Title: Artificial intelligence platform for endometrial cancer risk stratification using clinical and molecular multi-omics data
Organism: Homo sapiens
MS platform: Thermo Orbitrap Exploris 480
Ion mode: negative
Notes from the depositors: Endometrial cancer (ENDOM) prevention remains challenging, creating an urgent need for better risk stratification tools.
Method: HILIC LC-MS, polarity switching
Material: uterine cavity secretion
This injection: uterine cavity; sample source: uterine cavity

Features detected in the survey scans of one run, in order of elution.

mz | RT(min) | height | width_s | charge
568.362 | 3.65 | 3.7e6 | 5 | 1
556.318 | 3.65 | 3.6e6 | 4 | -
530.325 | 3.65 | 2.3e6 | 5 | 1
833.518 | 3.65 | 2.0e6 | 6 | -
1003.671 | 3.65 | 1.5e6 | 4 | 1
1001.656 | 3.65 | 1.3e6 | 4 | 1
165.019 | 3.65 | 1.2e6 | 13 | -
999.641 | 3.65 | 8.9e5 | 8 | 1
110.061 | 3.65 | 8.2e5 | 13 | -
360.160 | 3.65 | 6.8e5 | 10 | -
521.289 | 3.65 | 4.7e5 | 3 | -
518.287 | 3.65 | 4.1e5 | 5 | -
428.259 | 3.66 | 1.6e6 | 5 | -
540.367 | 3.66 | 8.9e5 | 5 | -
523.304 | 3.66 | 8.0e5 | 5 | -
321.136 | 3.66 | 7.3e5 | 8 | -
566.346 | 3.66 | 6.7e5 | 7 | -
113.036 | 3.66 | 5.2e5 | 32 | -
269.249 | 3.66 | 4.8e5 | 22 | -
212.056 | 3.66 | 4.3e5 | 15 | -
1105.741 | 3.66 | 4.2e5 | 3 | -
297.244 | 3.66 | 4.0e5 | 23 | -
498.261 | 3.66 | 3.7e5 | 4 | -
224.068 | 3.68 | 4.6e6 | 34 | -
341.244 | 3.68 | 3.3e6 | 5 | 1
554.302 | 3.68 | 3.0e6 | 5 | -
494.325 | 3.68 | 2.9e6 | 5 | 1
142.066 | 3.68 | 2.1e6 | 7 | -
443.288 | 3.68 | 1.8e6 | 6 | 1
186.056 | 3.68 | 1.7e6 | 7 | -
1077.710 | 3.68 | 1.1e6 | 3 | 1
301.070 | 3.68 | 1.1e6 | 18 | -
344.201 | 3.68 | 8.1e5 | 8 | -
435.252 | 3.68 | 7.9e5 | 8 | -
242.080 | 3.68 | 6.4e5 | 8 | -
457.267 | 3.68 | 5.2e5 | 4 | -
249.098 | 3.68 | 4.9e5 | 5 | -
422.267 | 3.68 | 4.4e5 | 4 | -
235.072 | 3.68 | 4.3e5 | 8 | -
1049.679 | 3.69 | 2.9e6 | 5 | 1
101.061 | 3.69 | 8.8e5 | 31 | -
1075.693 | 3.69 | 8.2e5 | 5 | -
399.261 | 3.69 | 6.8e5 | 6 | -
331.097 | 3.69 | 5.4e5 | 12 | -
171.103 | 3.69 | 5.2e5 | 26 | -
489.239 | 3.69 | 5.0e5 | 7 | -
526.294 | 3.70 | 4.1e6 | 5 | 1
947.609 | 3.70 | 2.3e6 | 4 | 1
593.357 | 3.70 | 2.1e6 | 5 | 1
495.273 | 3.70 | 1.8e6 | 5 | -
715.378 | 3.70 | 1.0e6 | 5 | -
636.350 | 3.70 | 9.5e5 | 5 | 1
596.356 | 3.70 | 8.7e5 | 6 | -
1025.635 | 3.70 | 8.5e5 | 5 | 1
95.025 | 3.70 | 8.3e5 | 38 | -
253.217 | 3.70 | 8.3e5 | 17 | -
361.125 | 3.70 | 7.3e5 | 13 | -
1019.610 | 3.70 | 7.2e5 | 4 | -
169.062 | 3.70 | 6.8e5 | 28 | -
971.610 | 3.70 | 6.5e5 | 7 | 1
124.040 | 3.70 | 6.4e5 | 12 | -
1073.679 | 3.70 | 5.1e5 | 4 | -
564.330 | 3.70 | 4.6e5 | 5 | -
576.331 | 3.70 | 4.4e5 | 3 | -
540.331 | 3.71 | 3.2e6 | 5 | 1
492.346 | 3.71 | 2.1e6 | 5 | 1
152.072 | 3.71 | 1.9e6 | 8 | -
409.236 | 3.71 | 1.6e6 | 6 | -
995.610 | 3.71 | 1.1e6 | 5 | 1
537.331 | 3.71 | 1.0e6 | 5 | -
210.017 | 3.71 | 8.4e5 | 20 | -
494.361 | 3.71 | 7.6e5 | 4 | -
1021.624 | 3.71 | 6.2e5 | 3 | -
177.991 | 3.71 | 5.3e5 | 30 | -
327.233 | 3.71 | 5.1e5 | 17 | -
584.355 | 3.71 | 4.6e5 | 16 | -
340.188 | 3.71 | 4.5e5 | 3 | -
502.295 | 3.72 | 3.7e6 | 5 | 1
552.331 | 3.72 | 2.9e6 | 5 | 1
250.951 | 3.72 | 2.1e6 | 6 | -
743.410 | 3.72 | 1.6e6 | 5 | 1
566.383 | 3.72 | 1.4e6 | 5 | 1
74.025 | 3.72 | 9.7e5 | 57 | -
413.276 | 3.72 | 8.2e5 | 7 | -
646.358 | 3.72 | 8.1e5 | 3 | -
997.624 | 3.72 | 7.5e5 | 6 | -
87.045 | 3.72 | 6.5e5 | 23 | -
492.310 | 3.72 | 5.4e5 | 7 | -
120.079 | 3.72 | 4.8e5 | 4 | -
1051.683 | 3.72 | 4.7e5 | 5 | -
568.396 | 3.72 | 4.3e5 | 5 | -
304.236 | 3.72 | 3.8e5 | 4 | -
975.641 | 3.73 | 4.6e6 | 3 | 1
973.625 | 3.73 | 2.4e6 | 4 | 1
160.007 | 3.73 | 1.0e6 | 14 | -
130.087 | 3.73 | 9.9e5 | 6 | -
741.394 | 3.73 | 8.9e5 | 4 | -
196.073 | 3.73 | 4.5e5 | 5 | -
485.092 | 3.74 | 2.3e6 | 7 | 1
261.055 | 3.74 | 1.6e6 | 41 | -
